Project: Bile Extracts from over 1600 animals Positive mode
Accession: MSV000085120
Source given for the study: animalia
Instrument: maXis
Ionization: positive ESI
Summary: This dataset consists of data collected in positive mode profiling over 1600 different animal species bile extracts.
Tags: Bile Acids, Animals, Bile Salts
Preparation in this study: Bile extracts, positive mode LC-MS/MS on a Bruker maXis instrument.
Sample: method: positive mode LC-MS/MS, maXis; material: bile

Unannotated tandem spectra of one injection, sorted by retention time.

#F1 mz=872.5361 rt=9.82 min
146.9809(0.548)
147.9819(0.025)
164.9857(0.038)
175.1030(0.019)
184.0696(0.031)
313.2673(0.055)
314.2700(0.023)
441.2096(0.018)
478.3287(0.018)
489.2327(0.040)
583.3518(0.019)
599.4470(0.017)
599.5013(0.141)
600.4987(0.049)
621.4782(0.845)
622.3245(0.018)
622.3666(0.034)
622.4917(0.297)
623.4885(0.090)
624.4734(0.024)
745.3027(0.024)
745.3574(0.075)
745.4711(0.608)
746.4821(0.266)
747.4816(0.067)
748.5011(0.017)
802.5021(0.021)
802.5383(0.019)
803.5320(0.021)
804.2921(0.035)
804.3884(0.043)
804.5495(1.000)
805.5598(0.498)
806.5580(0.181)
807.5609(0.023)
872.5299(0.025)

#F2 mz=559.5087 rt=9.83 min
259.2114(0.037)
556.4510(0.044)
559.5118(1.000)

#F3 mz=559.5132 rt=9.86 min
394.2339(0.053)
559.5105(1.000)

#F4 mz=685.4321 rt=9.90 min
684.9046(0.006)
685.1140(0.006)
685.4329(1.000)

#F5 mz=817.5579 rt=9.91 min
146.9775(0.083)
153.1374(0.911)
154.1375(0.086)
184.0719(1.000)
185.0713(0.051)
490.2555(0.029)
599.5078(0.036)
621.4770(0.190)
622.4118(0.029)
622.4505(0.041)
622.4980(0.067)
645.4940(0.077)
646.4800(0.044)
647.4349(0.040)
647.4948(0.142)
648.4881(0.074)
685.4414(0.044)
745.4761(0.193)
746.4716(0.135)
747.4929(0.053)
758.4892(0.029)
761.4586(0.040)
769.4277(0.029)
769.4703(0.075)
770.4693(0.037)
771.4250(0.065)
771.4856(0.129)
772.3956(0.032)
772.5000(0.087)
773.5048(0.035)
804.4058(0.052)
804.5538(0.435)
805.5536(0.170)
806.5629(0.063)
808.5854(0.061)
817.5593(0.041)

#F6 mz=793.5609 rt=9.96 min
146.9792(0.065)
183.9878(0.010)
184.0720(1.000)
185.0756(0.083)
186.0774(0.035)
609.4794(0.023)
610.4886(0.015)
621.4772(0.072)
622.4871(0.028)
733.4856(0.030)
745.3969(0.011)
745.4791(0.078)
746.4771(0.028)
782.4603(0.017)
782.5703(0.120)
783.5697(0.058)
784.5945(0.012)
789.6172(0.017)
790.5132(0.019)
790.5477(0.016)
790.6196(0.011)
791.5281(0.011)
791.5687(0.011)
793.5555(0.033)

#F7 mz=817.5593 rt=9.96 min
146.9815(0.191)
153.1353(0.130)
154.1435(0.024)
184.0732(1.000)
185.0760(0.038)
313.2757(0.027)
470.2032(0.021)
599.5022(0.028)
621.4075(0.035)
621.4888(0.169)
622.4006(0.022)
622.4851(0.071)
623.4728(0.028)
625.5060(0.039)
635.4824(0.030)
645.4813(0.052)
647.4016(0.022)
647.4987(0.134)
648.4490(0.022)
648.5030(0.079)
745.4772(0.149)
746.4799(0.075)
757.4703(0.034)
769.4709(0.082)
770.4715(0.030)
771.5002(0.128)
772.4957(0.094)
804.4045(0.037)
804.5493(0.403)
805.4670(0.042)
805.5537(0.167)
806.5706(0.062)
807.5840(0.027)
808.5798(0.036)
815.5358(0.030)
817.5585(0.051)

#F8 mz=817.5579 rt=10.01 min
125.0027(0.027)
146.9819(0.281)
153.1365(0.115)
162.9599(0.031)
164.9921(0.040)
184.0733(1.000)
382.1746(0.028)
599.4832(0.029)
599.5181(0.041)
600.4905(0.040)
621.4890(0.211)
622.4849(0.111)
623.5027(0.027)
625.5150(0.036)
635.5011(0.051)
645.4905(0.062)
647.4911(0.192)
648.5016(0.125)
745.4598(0.142)
746.4893(0.068)
757.4772(0.039)
758.4827(0.035)
759.4951(0.068)
769.4496(0.067)
770.4838(0.029)
771.3421(0.027)
771.4862(0.189)
772.4365(0.066)
772.4908(0.130)
773.4839(0.037)
804.4147(0.038)
804.5502(0.510)
805.5544(0.202)
806.5474(0.065)
808.5848(0.067)
814.5398(0.045)

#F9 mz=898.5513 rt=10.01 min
129.0579(0.053)
146.9794(0.571)
164.9854(0.087)
184.0746(0.205)
231.1647(0.061)
298.1207(0.064)
299.1664(0.054)
339.2601(0.052)
489.2529(0.056)
625.5306(0.087)
626.4954(0.113)
626.5603(0.091)
645.4763(0.219)
646.4388(0.073)
646.4839(0.057)
647.4957(0.578)
648.5062(0.377)
649.4939(0.099)
769.3467(0.056)
769.4510(0.100)
769.4894(0.178)
770.4839(0.096)
771.3160(0.056)
771.4898(0.759)
772.4320(0.169)
772.4837(0.311)
773.5143(0.083)
828.5430(0.435)
829.5378(0.106)
830.1752(0.054)
830.4470(0.080)
830.5671(1.000)
831.5623(0.547)
832.4964(0.087)
832.5548(0.069)
832.5978(0.095)

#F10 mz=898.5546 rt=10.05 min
146.9819(0.956)
164.9952(0.095)
184.0768(0.203)
298.1557(0.106)
623.4890(0.058)
625.4335(0.072)
625.5132(0.141)
626.5197(0.115)
645.4084(0.100)
645.4795(0.296)
646.4346(0.094)
646.4862(0.106)
647.4320(0.141)
647.5013(0.735)
648.4199(0.072)
648.4938(0.356)
649.4788(0.061)
649.5225(0.088)
718.4116(0.065)
769.3572(0.057)
769.4628(0.193)
770.4760(0.084)
771.3608(0.073)
771.4975(0.555)
772.3785(0.057)
772.5022(0.335)
828.4739(0.077)
828.5405(0.277)
829.5670(0.163)
830.4197(0.122)
830.5656(1.000)
831.4957(0.141)
831.5676(0.390)
832.4108(0.072)
832.5746(0.215)
833.5745(0.074)

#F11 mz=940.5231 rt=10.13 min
99.0774(0.066)
146.9804(0.457)
173.1370(0.080)
184.0727(0.140)
245.1556(0.068)
327.2274(0.055)
339.2113(0.056)
489.2351(0.094)
503.3384(0.064)
599.5018(0.104)
601.4890(0.056)
621.2934(0.074)
621.4868(0.733)
622.4241(0.088)
622.4857(0.375)
623.4774(0.120)
745.4815(0.546)
746.4202(0.071)
746.4805(0.138)
747.4675(0.110)
755.5549(0.055)
804.3436(0.070)
804.4431(0.217)
804.5442(1.000)
805.5578(0.422)
806.5366(0.088)
937.5469(0.058)

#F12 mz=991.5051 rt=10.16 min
146.9798(0.008)
610.3199(0.006)
611.3418(0.006)
622.3340(0.006)
689.4807(0.009)
690.4794(0.006)
840.2679(0.005)
840.4985(0.143)
841.5097(0.089)
842.4333(0.008)
842.5066(0.040)
843.4656(0.010)
843.5037(0.015)
987.7537(0.006)
989.4808(0.008)
991.5112(1.000)

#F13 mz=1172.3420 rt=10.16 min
184.0727(0.757)
185.0813(0.101)
621.4569(0.043)
721.4219(0.041)
721.4816(0.075)
723.4490(0.038)
732.5601(0.054)
745.4797(0.223)
746.4800(0.083)
754.5486(0.364)
755.5369(0.190)
756.4825(0.035)
756.5516(0.114)
758.4470(0.040)
758.5105(0.068)
758.5698(0.112)
759.5388(0.049)
778.5455(0.077)
779.4739(0.037)
779.5381(0.062)
780.5428(0.435)
781.5422(0.268)
782.4216(0.046)
782.5683(0.260)
783.4932(0.045)
783.5601(0.197)
784.5717(0.111)
804.4041(0.078)
804.5553(1.000)
804.6821(0.041)
805.4352(0.043)
805.5464(0.390)
806.5410(0.130)
807.5583(0.049)
830.5548(0.104)
831.5693(0.089)

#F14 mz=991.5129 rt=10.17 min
689.4749(0.009)
840.2106(0.005)
840.3253(0.010)
840.5023(0.166)
841.3159(0.005)
841.3966(0.012)
841.5086(0.111)
842.5109(0.035)
843.5066(0.009)
991.5140(1.000)

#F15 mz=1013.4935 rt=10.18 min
153.1316(0.032)
404.1726(0.030)
689.4988(0.160)
690.4695(0.043)
690.5151(0.065)
691.5089(0.061)
711.2578(0.036)
711.3140(0.048)
711.4774(1.000)
712.4749(0.424)
713.4764(0.086)
714.4894(0.065)
804.5588(0.023)
805.5758(0.020)
840.5031(0.026)
862.3367(0.034)
862.4835(0.160)
863.4545(0.075)
863.5179(0.065)
864.5031(0.047)
1009.7819(0.031)
1013.4899(0.036)

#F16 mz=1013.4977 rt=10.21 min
231.1735(0.027)
471.3316(0.024)
572.6122(0.037)
689.4928(0.136)
690.4911(0.075)
691.4857(0.032)
711.4743(1.000)
712.3010(0.042)
712.3577(0.025)
712.4789(0.335)
713.3158(0.024)
713.4218(0.025)
713.4838(0.120)
841.5261(0.025)
862.4775(0.146)
863.4844(0.086)
864.4374(0.042)

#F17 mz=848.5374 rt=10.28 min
146.9817(0.743)
147.9849(0.026)
163.1473(0.023)
164.9882(0.094)
184.0618(0.075)
295.1613(0.024)
465.2417(0.043)
524.2952(0.038)
526.3036(0.023)
566.4847(0.024)
575.4889(0.240)
576.5071(0.079)
577.4772(0.023)
595.4720(0.057)
597.3138(0.053)
597.4814(0.545)
598.4771(0.198)
599.4079(0.027)
599.4517(0.030)
621.4806(0.029)
721.2444(0.035)
721.3184(0.024)
721.4844(0.587)
722.3295(0.029)
722.4706(0.312)
723.4896(0.072)
778.5027(0.035)
780.3820(0.043)
780.5537(1.000)
781.4604(0.113)
781.5477(0.507)
782.4818(0.065)
782.5604(0.152)
783.5228(0.041)
783.5710(0.024)
787.4762(0.032)

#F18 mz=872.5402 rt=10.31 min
137.1351(0.025)
146.9793(0.467)
147.9916(0.049)
164.9893(0.043)
184.0715(0.066)
191.1799(0.026)
192.1305(0.025)
239.2358(0.034)
298.1553(0.046)
313.2727(0.045)
314.2735(0.024)
489.2154(0.045)
526.3009(0.024)
599.4378(0.042)
599.5068(0.187)
600.4264(0.029)
600.4913(0.040)
601.5226(0.035)
621.3637(0.056)
621.4831(0.604)
622.4932(0.351)
623.4987(0.091)
745.3552(0.055)
745.4792(0.520)
746.2927(0.036)
746.3634(0.032)
746.4730(0.223)
747.4849(0.081)
748.5026(0.025)
780.5287(0.024)
804.3224(0.039)
804.4106(0.088)
804.5484(1.000)
805.3998(0.054)
805.5595(0.411)
806.5612(0.127)

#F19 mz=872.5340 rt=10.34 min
119.0679(0.031)
146.9428(0.044)
146.9802(0.487)
184.0748(0.090)
184.8959(0.032)
203.1797(0.033)
298.1607(0.033)
313.2742(0.058)
441.2463(0.085)
478.2902(0.025)
489.1959(0.024)
489.2438(0.067)
575.4988(0.028)
597.4766(0.027)
599.4980(0.161)
600.5042(0.089)
601.4656(0.042)
621.2159(0.029)
621.2966(0.037)
621.3276(0.044)
621.4860(0.794)
622.4896(0.404)
623.4772(0.065)
745.2802(0.064)
745.3463(0.077)
745.4744(0.755)
746.4788(0.318)
747.4639(0.033)
804.3865(0.055)
804.5512(1.000)
804.7557(0.024)
805.3820(0.087)
805.5558(0.497)
806.5580(0.169)
807.5719(0.042)
870.5033(0.026)

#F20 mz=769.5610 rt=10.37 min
146.9814(0.112)
184.0727(1.000)
185.0767(0.048)
186.0764(0.011)
549.4945(0.012)
571.4667(0.013)
575.4524(0.015)
575.5024(0.014)
583.4752(0.014)
597.4809(0.055)
598.4885(0.022)
599.4885(0.013)
625.4837(0.025)
625.5198(0.026)
626.4813(0.011)
626.5194(0.023)
695.4612(0.019)
707.4333(0.012)
707.4879(0.011)
708.4671(0.010)
721.4846(0.055)
722.4342(0.014)
722.4809(0.018)
723.4919(0.012)
732.4814(0.011)
754.5347(0.037)
755.5399(0.030)
758.5649(0.066)
759.5708(0.045)
760.5751(0.019)
766.5375(0.031)
767.5329(0.014)

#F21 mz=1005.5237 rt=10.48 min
105.0604(0.021)
184.0721(0.028)
621.4576(0.025)
745.4722(0.032)
804.5458(0.085)
805.5543(0.051)
854.3782(0.040)
854.5156(0.199)
855.4177(0.042)
855.5208(0.168)
856.4368(0.031)
856.5272(0.061)
893.3493(0.018)
934.8804(0.018)
1003.5146(0.033)
1003.6610(0.019)
1005.5242(1.000)

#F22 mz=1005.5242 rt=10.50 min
146.9838(0.023)
413.3159(0.020)
621.4797(0.079)
703.4995(0.037)
745.4144(0.026)
745.4682(0.043)
780.5505(0.029)
804.5366(0.101)
805.5687(0.031)
854.3922(0.052)
854.5110(0.251)
855.4041(0.026)
855.5070(0.130)
856.4963(0.074)
857.4910(0.024)
1003.5267(0.027)
1005.5291(1.000)

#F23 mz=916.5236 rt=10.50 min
125.0169(0.048)
143.0832(0.051)
146.9486(0.048)
146.9814(0.602)
184.0691(0.192)
404.1364(0.056)
465.2337(0.057)
575.4596(0.082)
575.5017(0.115)
576.4987(0.136)
597.3798(0.057)
597.4765(0.259)
598.4887(0.195)
721.3787(0.060)
721.4756(0.510)
722.4783(0.253)
723.4726(0.104)
777.1539(0.050)
780.3445(0.080)
780.4268(0.164)
780.5436(1.000)
781.4608(0.098)
781.5406(0.635)
782.5460(0.127)
783.5328(0.071)
804.5591(0.065)
805.5703(0.062)

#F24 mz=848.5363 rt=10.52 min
109.0999(0.017)
146.9805(0.805)
147.9852(0.024)
148.9823(0.016)
164.9908(0.068)
441.2390(0.016)
465.1662(0.018)
465.2408(0.044)
466.2411(0.016)
478.3263(0.020)
524.3189(0.019)
575.5031(0.240)
576.4496(0.028)
576.5115(0.084)
577.5178(0.026)
597.3345(0.022)
597.4838(0.573)
598.3708(0.025)
598.4880(0.252)
599.4402(0.025)
599.4843(0.053)
721.3016(0.028)
721.4747(0.646)
722.3415(0.023)
722.3901(0.029)
722.4830(0.225)
723.4857(0.059)
780.3401(0.039)
780.3873(0.054)
780.5514(1.000)
781.3761(0.021)
781.4242(0.031)
781.5533(0.404)
782.4634(0.019)
782.5557(0.122)
783.5672(0.023)

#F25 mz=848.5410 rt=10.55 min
109.0857(0.017)
146.9814(0.854)
164.9911(0.034)
184.0721(0.055)
239.2419(0.017)
263.2367(0.025)
441.2258(0.018)
465.2342(0.038)
575.3727(0.016)
575.4117(0.026)
575.5020(0.255)
576.4600(0.031)
576.5021(0.089)
577.5166(0.028)
597.3676(0.044)
597.4835(0.538)
598.4868(0.251)
599.4955(0.056)
721.2646(0.024)
721.3217(0.032)
721.4768(0.549)
722.3120(0.017)
722.3748(0.030)
722.4849(0.239)
723.4572(0.045)
723.4952(0.037)
724.4952(0.023)
778.5351(0.030)
780.3019(0.021)
780.5544(1.000)
781.3772(0.018)
781.5562(0.467)
782.5512(0.154)
783.5182(0.025)
783.5558(0.016)
846.5567(0.017)

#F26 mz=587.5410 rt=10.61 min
284.2853(0.033)
587.5460(1.000)

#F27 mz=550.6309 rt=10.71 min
298.3417(0.044)
550.6338(1.000)

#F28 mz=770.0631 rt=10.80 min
146.9821(0.090)
164.9921(0.014)
184.0729(1.000)
185.0739(0.074)
186.0797(0.015)
575.5009(0.014)
597.4884(0.065)
598.4938(0.020)
708.4716(0.013)
721.3719(0.014)
721.4733(0.083)
722.4266(0.016)
722.4736(0.020)
754.5308(0.015)
758.4543(0.014)
758.5672(0.100)
759.5792(0.051)
760.5678(0.017)
766.5359(0.017)
767.5421(0.013)
768.5322(0.014)

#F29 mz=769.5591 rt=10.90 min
146.9795(0.077)
184.0722(1.000)
185.0744(0.071)
186.0764(0.013)
465.2240(0.017)
575.5013(0.023)
576.5091(0.011)
583.4783(0.018)
597.4807(0.068)
598.4787(0.037)
625.4867(0.014)
707.4442(0.010)
721.3951(0.020)
721.4742(0.058)
722.4889(0.040)
754.4906(0.011)
754.5334(0.015)
758.5707(0.130)
759.5785(0.054)
766.5428(0.013)
767.5361(0.012)
769.5573(0.012)

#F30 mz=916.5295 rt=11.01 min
97.1019(0.046)
137.0825(0.039)
146.9780(0.831)
164.9879(0.071)
184.0636(0.055)
239.2306(0.052)
417.2573(0.042)
419.2568(0.046)
478.3324(0.042)
502.3355(0.037)
575.4059(0.058)
575.4648(0.134)
575.4985(0.166)
576.5072(0.112)
597.3764(0.046)
597.4837(0.728)
598.4911(0.280)
599.4477(0.047)
721.3620(0.066)
721.4764(0.500)
722.3776(0.041)
722.4798(0.357)
723.4550(0.061)
723.4923(0.086)
746.4700(0.048)
780.2711(0.045)
780.3593(0.097)
780.5417(1.000)
781.5470(0.654)
782.5252(0.140)
782.5771(0.115)
783.5817(0.035)
850.6771(0.049)
914.5794(0.041)
